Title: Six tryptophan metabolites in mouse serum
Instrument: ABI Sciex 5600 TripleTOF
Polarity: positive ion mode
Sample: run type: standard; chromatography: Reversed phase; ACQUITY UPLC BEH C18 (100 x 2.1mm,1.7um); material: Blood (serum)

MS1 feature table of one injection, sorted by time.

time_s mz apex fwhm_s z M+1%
79 168.9164 3.7e2 10 - -
79 130.0106 3.6e2 14 - -
79 62.0182 3.6e2 17 - -
79 226.0103 3.3e2 17 - -
79 363.8604 3.1e2 14 - -
79 98.9926 3.1e2 7 - -
79 330.8435 3.0e2 10 - -
79 58.9869 2.9e2 14 - -
79 102.9993 2.5e2 19 - -
79 295.8736 2.1e2 19 - -
79 299.9611 1.9e2 12 - -
79 274.1706 1.8e2 12 - -
79 459.2567 1.8e2 14 - -
79 243.9719 1.7e2 12 - -
79 137.5022 1.6e2 12 - -
79 67.9947 1.3e2 10 - -
79 130.5108 1.2e2 10 - -
79 135.9257 9.5e1 24 - -
81 248.9284 4.6e2 14 - -
81 227.0068 4.5e2 19 - -
81 230.9586 4.1e2 14 - -
81 180.9450 3.1e2 19 - -
81 351.9398 2.7e2 14 - -
81 149.9429 2.5e2 19 - -
81 271.9672 2.4e2 14 - -
81 273.9299 1.6e2 19 - -
81 392.8648 1.5e2 17 - -
81 283.8982 1.4e2 19 - -
81 227.9576 1.1e2 12 - -
81 164.9692 1.0e2 33 - -
81 239.0835 9.3e1 33 - -
81 63.8016 8.2e1 12 - -
81 253.1793 7.1e1 14 - -
83 373.8886 3.0e2 14 - -
83 193.9528 2.5e2 19 - -
83 269.9685 1.9e2 12 - -
83 312.8759 1.8e2 19 - -
83 331.8486 1.4e2 19 - -
83 221.9473 1.3e2 12 - -
83 177.9498 1.1e2 26 - -
